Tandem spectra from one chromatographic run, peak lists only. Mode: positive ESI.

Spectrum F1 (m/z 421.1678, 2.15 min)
120.079   14
126.052   9
136.071   10
159.089   9
166.090   11
180.093   11
201.118   10
213.116   9
245.098   9
421.166   100

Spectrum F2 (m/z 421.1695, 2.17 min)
120.081   17
136.075   11
150.051   11
159.081   16
166.093   14
175.079   11
206.076   11
361.149   17
403.153   15
421.168   100

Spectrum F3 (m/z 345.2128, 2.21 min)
98.022   46
110.073   36
110.096   39
141.102   69
155.117   87
183.061   53
183.114   34
186.124   46
200.139   100
343.192   34

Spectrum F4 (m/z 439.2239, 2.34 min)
110.072   100
143.115   59
162.104   42
201.121   34
213.081   37
215.141   93
227.108   43
234.130   36
235.123   44
354.174   38

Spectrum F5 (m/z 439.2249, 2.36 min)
110.070   83
143.117   46
215.140   100
221.100   25
227.100   30
267.109   24
354.174   52
356.146   51
378.144   30
396.150   23

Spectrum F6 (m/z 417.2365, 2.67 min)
110.071   59
129.065   64
132.101   58
136.077   93
143.117   92
159.091   85
171.114   59
201.125   100
229.117   77
415.206   67

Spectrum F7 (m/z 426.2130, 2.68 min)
120.083   56
129.105   59
136.077   100
155.080   50
166.086   62
215.140   79
244.166   50
245.078   47
295.097   58
424.221   50

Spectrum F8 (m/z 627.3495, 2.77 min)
147.078   27
155.081   57
231.112   42
283.178   100
311.174   59
396.263   40
457.238   75
458.243   31
514.267   43
627.349   44

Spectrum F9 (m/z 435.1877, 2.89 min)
120.080   54
130.064   22
132.080   20
136.075   41
187.106   26
195.076   33
279.137   34
361.150   32
433.194   23
435.188   100

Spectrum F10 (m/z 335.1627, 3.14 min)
120.081   6
129.102   5
135.055   14
160.077   4
180.099   4
189.101   5
217.098   4
235.109   100
236.112   15
335.162   90

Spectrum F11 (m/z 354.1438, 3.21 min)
120.080   27
130.064   71
134.060   35
136.075   28
150.054   100
152.070   85
163.085   53
225.086   35
275.116   31
281.127   30

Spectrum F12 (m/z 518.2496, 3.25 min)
129.103   16
136.074   28
187.106   100
187.137   12
188.108   14
195.111   12
201.122   14
209.091   16
213.120   11
240.132   13

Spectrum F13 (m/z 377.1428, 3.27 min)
159.090   3
172.085   18
173.088   4
198.064   5
200.079   7
216.074   10
243.085   100
244.086   12
359.130   5
377.142   35

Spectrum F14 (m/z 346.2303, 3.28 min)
101.070   6
124.112   7
129.098   3
142.121   18
143.118   8
169.132   3
186.146   14
187.142   100
188.144   10
189.143   3

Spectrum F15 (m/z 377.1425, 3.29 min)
172.085   23
198.065   9
200.078   11
215.135   4
216.074   9
216.142   4
243.085   100
244.087   13
359.131   4
377.142   27

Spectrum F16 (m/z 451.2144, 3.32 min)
103.053   6
120.080   100
121.083   9
141.064   11
159.076   16
187.069   17
235.105   20
236.109   7
265.152   17
288.131   6

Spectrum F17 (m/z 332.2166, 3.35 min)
105.065   2
110.096   2
120.080   3
128.106   18
129.109   3
173.127   100
174.130   11
201.120   3
233.126   5

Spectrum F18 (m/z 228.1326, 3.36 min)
128.051   5
153.055   5
154.065   61
155.064   8
179.060   6
180.065   6
181.075   100
182.077   22
199.085   61
200.089   14

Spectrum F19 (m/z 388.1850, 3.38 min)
120.078   46
129.104   46
133.063   49
136.074   31
159.093   33
171.110   39
191.069   35
370.172   62
386.203   31
388.185   100

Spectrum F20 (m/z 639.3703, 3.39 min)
120.079   17
136.076   18
169.096   17
171.109   19
199.177   12
227.176   13
245.112   62
342.163   100
343.168   33
413.206   14

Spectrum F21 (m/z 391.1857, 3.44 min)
120.080   5
129.101   7
136.075   11
159.090   6
173.069   8
245.129   8
273.122   48
274.127   10
291.133   11
391.185   100

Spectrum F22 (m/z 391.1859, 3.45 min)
120.080   3
136.075   3
159.090   3
173.070   6
227.114   2
245.128   8
273.122   49
274.126   9
291.131   13
391.186   100

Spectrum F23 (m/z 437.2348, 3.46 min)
120.079   18
129.101   7
130.046   7
136.073   8
166.081   9
180.110   7
282.150   7
325.176   13
435.201   10
437.234   100

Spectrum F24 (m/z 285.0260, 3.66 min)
92.051   15
93.055   2
108.047   100
109.050   7
130.019   16
132.015   4
156.013   84
157.016   5
158.009   3
184.076   2

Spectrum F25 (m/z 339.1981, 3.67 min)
126.093   7
136.078   17
137.063   4
151.078   7
164.073   9
181.099   6
182.083   8
194.119   5
196.100   100
197.085   32

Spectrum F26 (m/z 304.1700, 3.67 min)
148.080   30
160.041   23
160.079   100
172.067   49
180.105   27
216.110   22
217.088   22
272.120   23
289.142   27
304.168   76

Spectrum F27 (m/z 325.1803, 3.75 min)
122.060   2
126.093   5
136.077   54
137.079   7
164.072   100
165.075   13
182.083   13

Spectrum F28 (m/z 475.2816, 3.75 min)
120.084   49
159.092   37
188.072   34
195.110   33
201.127   39
203.105   100
205.097   46
231.099   80
263.139   81
331.177   33

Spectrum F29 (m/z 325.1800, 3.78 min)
124.076   9
126.092   4
136.078   69
137.082   6
164.072   100
165.076   14
182.083   13
183.083   4
270.118   13
307.131   4

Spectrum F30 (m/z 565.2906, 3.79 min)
120.082   8
129.101   6
136.077   9
163.039   5
177.103   5
180.109   6
199.110   6
201.125   10
405.192   5
565.292   100

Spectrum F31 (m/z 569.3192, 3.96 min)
120.082   3
129.104   3
155.077   2
185.164   6
193.092   3
213.162   6
229.151   4
245.113   11
246.118   3
569.320   100

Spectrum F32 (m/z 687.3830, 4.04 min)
120.081   4
155.076   4
180.100   5
185.169   8
187.143   6
200.138   4
213.158   7
387.223   6
685.282   5
687.382   100

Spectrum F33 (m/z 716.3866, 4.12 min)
143.117   60
171.113   50
187.072   100
228.132   58
316.116   83
458.225   44
468.214   55
486.219   48
585.291   57
716.384   62

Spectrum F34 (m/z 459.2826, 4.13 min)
110.074   39
156.079   33
159.089   46
180.102   58
187.107   32
200.142   30
201.122   100
215.141   37
229.116   31
229.158   29

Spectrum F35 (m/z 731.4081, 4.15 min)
120.080   2
129.101   2
133.086   2
173.084   2
201.121   2
229.154   4
245.110   2
311.104   2
318.071   2
731.409   100

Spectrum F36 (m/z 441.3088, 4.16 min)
129.103   40
144.078   34
180.103   24
185.094   26
185.164   68
199.183   23
203.117   23
213.160   41
229.155   100
326.179   27

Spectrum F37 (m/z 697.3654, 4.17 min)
155.069   2
173.130   2
187.107   1
197.129   1
201.124   2
213.123   1
229.152   2
251.104   2
694.266   2
697.367   100

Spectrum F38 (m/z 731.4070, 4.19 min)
120.080   16
155.071   30
173.126   16
214.115   19
229.151   16
272.129   18
296.132   16
424.124   17
729.311   29
731.407   100

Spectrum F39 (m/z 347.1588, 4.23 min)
108.045   29
110.070   36
148.075   29
180.102   29
204.064   61
311.107   42
317.032   100
318.028   31
332.057   31
347.161   97

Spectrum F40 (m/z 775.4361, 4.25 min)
133.085   2
155.068   4
164.069   2
182.081   3
450.222   2
451.235   2
772.374   2
773.325   2
773.444   2
775.435   100

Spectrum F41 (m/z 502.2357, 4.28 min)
120.082   29
159.059   22
159.093   22
208.097   16
229.156   100
230.159   23
267.137   15
309.147   42
326.120   16
485.213   15

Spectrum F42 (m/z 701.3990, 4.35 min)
120.082   20
136.074   17
166.085   16
181.054   17
243.138   22
338.121   20
351.176   24
358.168   20
397.182   40
701.402   100

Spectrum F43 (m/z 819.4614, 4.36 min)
155.072   8
190.089   6
227.106   5
351.172   21
352.175   6
397.178   51
398.183   15
419.160   9
817.343   5
819.462   100

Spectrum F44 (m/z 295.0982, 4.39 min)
161.104   22
173.061   34
180.099   23
181.093   22
211.074   100
235.079   28
253.088   46
277.087   33
277.173   24
278.088   30

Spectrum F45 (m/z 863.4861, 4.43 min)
133.087   2
141.055   2
155.072   2
177.116   2
180.103   2
181.104   2
859.387   2
861.371   2
861.432   2
863.491   100

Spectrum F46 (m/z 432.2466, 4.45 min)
116.073   37
122.095   44
133.086   47
180.103   61
188.069   36
229.162   41
245.118   37
263.141   100
416.079   40
430.157   53

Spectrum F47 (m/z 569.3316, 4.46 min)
101.072   36
183.114   48
197.131   35
211.109   45
215.138   37
229.123   21
229.153   22
231.169   29
339.168   100
340.173   21

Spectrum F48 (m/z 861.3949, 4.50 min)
120.081   41
136.074   31
141.055   31
155.068   27
157.136   26
159.094   45
180.100   28
550.173   25
859.384   100
861.391   88

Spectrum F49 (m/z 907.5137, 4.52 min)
99.045   4
134.089   4
155.069   5
177.112   4
180.103   5
189.125   4
215.138   4
281.166   4
463.192   4
907.511   100

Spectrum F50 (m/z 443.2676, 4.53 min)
120.080   25
126.091   35
133.084   23
136.076   21
152.071   20
166.087   37
180.103   40
317.150   100
318.154   33
358.221   24

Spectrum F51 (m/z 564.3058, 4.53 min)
120.081   55
180.103   100
201.122   50
215.142   61
254.112   47
272.122   56
279.072   49
349.188   44
356.147   56
564.303   63

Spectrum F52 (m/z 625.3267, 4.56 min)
180.104   30
182.083   24
343.168   86
344.175   48
468.254   31
540.005   22
609.326   32
622.031   100
623.035   30
625.320   26

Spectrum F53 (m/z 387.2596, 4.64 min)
112.091   15
138.094   18
166.086   24
180.102   100
187.122   14
213.101   17
217.101   18
261.133   26
305.183   15
387.261   18

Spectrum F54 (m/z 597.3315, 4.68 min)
180.104   21
182.082   32
305.188   15
345.181   85
346.187   20
470.270   54
471.273   25
472.247   97
473.248   24
597.332   100

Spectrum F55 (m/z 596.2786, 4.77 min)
166.086   13
180.102   24
292.098   84
305.186   15
345.182   63
346.185   17
470.267   43
471.271   11
472.246   100
473.252   32

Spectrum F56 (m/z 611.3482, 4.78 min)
343.168   58
344.175   64
345.183   100
346.185   23
470.268   80
471.272   24
486.263   66
487.266   19
609.331   23
611.347   80

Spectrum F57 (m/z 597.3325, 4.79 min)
180.102   15
292.098   100
293.101   10
294.095   7
345.183   34
346.184   8
470.267   21
472.248   41
473.250   12
597.332   47

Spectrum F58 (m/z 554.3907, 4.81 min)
180.101   53
181.108   17
183.149   16
199.180   34
200.185   11
211.147   10
227.175   45
229.154   100
230.152   11
252.126   9

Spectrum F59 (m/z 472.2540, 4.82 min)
168.078   6
180.101   10
182.092   5
301.164   9
345.178   8
346.177   5
347.171   100
348.175   25
355.265   7
472.255   20

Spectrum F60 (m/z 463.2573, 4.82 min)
120.083   38
133.060   17
150.055   19
180.101   55
185.123   18
207.113   100
208.118   20
235.110   19
294.135   20
463.257   20

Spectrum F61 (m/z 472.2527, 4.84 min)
164.080   8
168.100   8
180.101   20
182.091   25
301.166   14
303.181   8
309.087   9
347.170   100
348.175   30
472.254   10

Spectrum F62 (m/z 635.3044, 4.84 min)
180.100   15
315.131   10
343.163   100
344.169   50
345.175   19
466.235   5
467.237   18
511.236   7
633.336   10
635.306   24

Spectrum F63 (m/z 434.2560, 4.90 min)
120.083   32
124.040   100
126.087   29
180.101   84
181.107   26
277.082   27
283.143   26
311.141   28
313.073   27
434.258   90

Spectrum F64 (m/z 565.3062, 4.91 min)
180.102   38
262.087   35
271.146   100
272.152   84
273.159   18
345.184   29
440.217   20
442.235   27
470.266   21
565.304   23

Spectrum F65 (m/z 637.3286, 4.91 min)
343.168   47
344.177   100
345.179   26
346.181   3
468.251   3
469.260   23
470.264   8
512.242   14
513.246   5
637.330   42

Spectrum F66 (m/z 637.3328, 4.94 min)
271.145   4
343.169   58
344.178   100
345.179   33
468.252   3
469.261   22
470.264   8
512.243   15
513.247   6
637.330   41

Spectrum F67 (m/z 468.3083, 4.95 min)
110.072   78
156.077   100
166.086   10
168.100   16
180.104   27
285.160   11
343.165   22
344.172   71
345.180   32
468.307   35

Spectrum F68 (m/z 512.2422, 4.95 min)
129.103   46
156.073   40
180.102   100
185.086   43
222.078   41
224.099   48
229.153   51
294.094   39
319.103   61
345.139   45

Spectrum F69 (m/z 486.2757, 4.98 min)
164.082   3
178.098   4
182.092   5
196.110   11
343.179   10
345.149   6
361.190   100
362.193   24
363.197   3
486.276   27

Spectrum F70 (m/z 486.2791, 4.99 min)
182.094   7
196.111   18
343.180   12
345.151   12
359.201   29
360.204   9
361.193   100
362.194   28
484.291   8
486.278   26

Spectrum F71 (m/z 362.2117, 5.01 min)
168.110   15
199.085   16
211.111   22
213.131   21
218.094   15
219.112   21
273.163   17
316.206   100
317.209   15
362.217   29

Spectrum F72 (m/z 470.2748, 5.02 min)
110.074   8
156.079   13
166.089   22
178.090   6
180.105   11
285.166   10
344.179   13
345.187   100
346.190   23
470.274   39

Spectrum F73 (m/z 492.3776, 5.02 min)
128.073   15
180.104   4
196.109   3
281.231   3
299.243   3
347.167   2
474.368   100
475.371   34
476.375   7

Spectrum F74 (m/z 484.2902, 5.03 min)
110.072   12
126.092   7
156.079   14
180.105   16
182.085   8
196.112   27
345.149   9
359.204   100
360.206   25
361.194   28

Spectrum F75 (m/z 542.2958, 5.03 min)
120.086   16
150.059   21
168.105   20
180.105   22
240.110   100
317.155   16
341.154   20
364.203   13
417.215   11
542.294   85

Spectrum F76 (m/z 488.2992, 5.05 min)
110.074   5
168.105   4
178.101   25
179.104   3
180.105   5
184.112   6
196.113   100
197.115   12
488.300   16

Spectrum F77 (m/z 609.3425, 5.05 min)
180.106   31
343.173   23
359.168   100
360.174   39
466.244   89
467.248   48
468.259   31
485.263   26
486.271   34
591.327   34

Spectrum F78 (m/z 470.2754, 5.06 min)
110.074   18
120.085   40
177.105   27
180.105   45
344.175   29
345.185   100
346.135   39
346.182   24
468.312   17
470.276   50

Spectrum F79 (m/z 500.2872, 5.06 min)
168.107   15
180.106   40
260.130   31
343.173   27
344.180   15
357.190   31
375.201   100
376.208   14
377.145   21
500.286   38

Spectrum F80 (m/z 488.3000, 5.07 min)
110.074   7
168.105   3
178.102   27
179.104   3
180.106   8
184.112   5
196.113   100
197.115   10
345.151   2
488.298   14

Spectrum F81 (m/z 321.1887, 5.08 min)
108.084   75
109.087   9
126.094   17
136.079   76
150.095   100
151.098   16
168.106   70
178.090   35
196.101   22
233.171   11

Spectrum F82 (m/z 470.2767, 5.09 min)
126.094   5
166.090   12
178.090   4
180.106   7
272.158   3
285.166   5
344.183   6
345.190   100
346.193   24
470.277   61

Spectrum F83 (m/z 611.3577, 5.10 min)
301.160   11
329.156   6
343.172   17
344.180   39
345.183   9
468.260   100
469.262   23
470.264   5
593.346   49
594.347   17

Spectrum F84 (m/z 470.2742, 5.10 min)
126.093   4
166.088   11
180.104   7
272.156   4
285.163   6
344.179   7
345.187   100
346.190   21
347.193   3
470.274   49

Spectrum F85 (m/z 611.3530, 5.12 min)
301.158   17
329.153   9
343.170   20
344.177   46
345.180   10
468.256   100
469.259   32
470.263   6
593.342   50
594.344   19

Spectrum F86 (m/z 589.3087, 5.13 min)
180.104   21
271.147   25
297.162   43
298.168   16
406.215   29
419.224   43
420.229   30
421.239   100
422.242   28
589.302   31

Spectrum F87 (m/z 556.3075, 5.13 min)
120.083   10
164.070   7
168.103   8
180.103   16
235.110   11
265.133   8
331.168   18
458.363   8
554.290   11
556.309   100

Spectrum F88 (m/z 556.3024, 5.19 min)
126.094   12
155.070   16
164.073   16
168.103   14
180.102   44
249.125   13
265.138   11
279.175   13
331.162   15
556.304   100

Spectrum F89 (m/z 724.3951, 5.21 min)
180.101   4
307.130   4
473.219   4
474.226   29
475.231   8
599.311   66
600.315   21
601.316   6
722.376   3
724.396   100

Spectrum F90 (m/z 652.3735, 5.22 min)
180.102   67
299.175   29
300.176   19
343.169   15
344.173   19
360.185   15
402.203   44
527.290   97
528.288   30
652.373   100

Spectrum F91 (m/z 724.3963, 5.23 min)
180.103   3
303.172   3
307.131   5
309.145   3
474.227   33
475.230   11
599.312   67
600.314   30
601.318   6
724.396   100

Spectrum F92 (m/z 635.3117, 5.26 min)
180.103   2
343.131   26
344.132   6
344.174   5
492.214   3
510.228   100
511.231   32
512.232   6
635.313   35

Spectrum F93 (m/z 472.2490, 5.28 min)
124.076   5
168.067   8
180.103   100
181.106   12
303.173   17
304.175   3
347.163   17
348.166   4

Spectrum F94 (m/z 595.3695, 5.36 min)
126.093   11
166.089   21
180.104   10
344.177   10
345.189   80
346.190   43
470.278   100
471.278   86
472.277   15
595.363   78

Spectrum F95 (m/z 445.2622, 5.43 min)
128.071   12
135.121   4
161.134   6
180.102   5
215.190   5
273.224   12
428.319   16
429.322   5
430.336   100
431.338   10

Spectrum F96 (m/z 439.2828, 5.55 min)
124.038   26
126.091   13
127.052   100
128.056   21
168.099   14
180.105   15
282.083   11
315.134   16
423.187   11
439.285   27

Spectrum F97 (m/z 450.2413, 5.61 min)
110.072   9
156.078   11
251.119   7
310.132   7
325.157   100
326.159   24
327.136   14
406.313   9
430.332   9
450.243   9

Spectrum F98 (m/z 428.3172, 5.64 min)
114.072   26
136.111   25
180.101   24
257.165   32
271.115   26
273.222   29
392.274   25
410.302   29
426.198   22
428.320   100

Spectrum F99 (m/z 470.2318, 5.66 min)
166.050   3
180.103   12
267.119   2
285.126   3
309.120   2
317.151   3
327.139   5
345.146   100
346.149   24
347.151   4

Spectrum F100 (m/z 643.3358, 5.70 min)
155.071   49
180.101   100
182.083   41
303.173   58
365.179   36
395.185   44
482.235   51
500.243   41
516.247   37
641.299   39

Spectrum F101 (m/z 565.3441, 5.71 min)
180.103   23
255.150   18
315.173   100
316.176   37
412.263   24
422.249   78
423.252   45
424.258   19
441.265   45
547.328   18

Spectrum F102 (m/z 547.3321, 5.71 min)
180.102   10
271.145   8
272.153   28
297.161   36
298.169   100
299.174   23
422.247   62
423.251   24
545.315   7
547.333   54

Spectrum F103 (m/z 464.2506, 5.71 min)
152.057   38
180.102   40
273.226   23
296.167   26
301.162   28
431.274   40
444.312   30
446.241   31
447.242   24
464.249   100

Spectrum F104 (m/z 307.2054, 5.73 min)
108.082   3
122.098   72
123.102   5
126.092   5
136.113   4
164.108   16
182.120   100
183.122   10
247.182   18
248.185   4

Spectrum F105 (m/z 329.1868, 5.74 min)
100.076   8
122.099   9
132.053   7
133.070   8
148.076   12
166.063   6
182.117   14
196.094   8
265.098   8
329.187   100

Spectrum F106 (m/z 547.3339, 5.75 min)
180.105   31
225.141   16
272.152   38
297.162   43
298.169   100
299.175   21
422.248   75
423.251   36
545.330   14
547.337   56

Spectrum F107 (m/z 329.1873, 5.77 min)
124.075   8
141.058   6
145.104   10
148.072   20
166.089   12
180.100   7
183.127   7
204.042   7
210.121   6
329.186   100

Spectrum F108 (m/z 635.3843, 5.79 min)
180.103   53
267.154   10
301.154   10
303.177   24
329.186   100
330.187   20
344.178   24
345.135   11
345.182   10
347.163   24

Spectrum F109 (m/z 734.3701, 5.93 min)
155.071   11
180.102   34
303.175   8
322.128   10
430.245   9
471.215   100
472.216   18
596.303   30
597.300   11
734.369   62

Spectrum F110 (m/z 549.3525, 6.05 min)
299.179   50
300.188   100
301.190   21
302.191   3
424.264   11
425.271   17
426.275   7
549.351   29

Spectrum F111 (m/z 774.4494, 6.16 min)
180.102   26
345.183   17
357.183   71
358.186   24
470.267   11
482.266   25
483.270   7
649.364   68
650.368   24
774.448   100

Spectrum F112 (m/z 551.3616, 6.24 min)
180.103   14
299.177   44
300.184   58
301.192   82
302.196   17
425.265   18
426.278   100
427.283   33
549.347   27
551.363   64

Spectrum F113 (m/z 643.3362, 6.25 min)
150.092   73
180.102   100
275.177   78
291.169   59
293.189   57
414.206   45
432.218   50
500.235   57
516.231   59
643.340   78

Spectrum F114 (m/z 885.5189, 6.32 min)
180.102   15
343.167   35
468.251   30
469.259   10
593.337   18
760.436   31
761.439   12
762.442   10
883.503   17
885.517   100

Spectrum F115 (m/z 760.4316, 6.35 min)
180.103   5
343.168   100
344.170   20
345.174   2
456.253   4
468.252   42
469.254   10
635.348   3
758.420   2
760.434   31

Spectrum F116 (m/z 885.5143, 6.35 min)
180.102   16
343.168   26
468.252   44
469.252   13
593.337   40
594.341   17
760.434   25
761.436   15
883.503   15
885.519   100

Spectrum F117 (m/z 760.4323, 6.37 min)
180.102   5
343.167   100
344.170   19
345.174   4
456.249   4
468.253   38
469.254   12
472.254   2
635.351   3
760.431   30

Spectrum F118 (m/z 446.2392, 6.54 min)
145.102   36
166.077   29
180.104   31
206.104   31
211.152   33
255.145   31
271.209   27
301.163   29
428.231   45
446.239   100

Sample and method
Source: Homo sapiens
Instrument: maXis
Study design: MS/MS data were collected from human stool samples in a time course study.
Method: maXis instrument, MS/MS
Material: stool
Dataset: Human Stool Study from Human Stool
Keywords: Human, Time Course, Stool
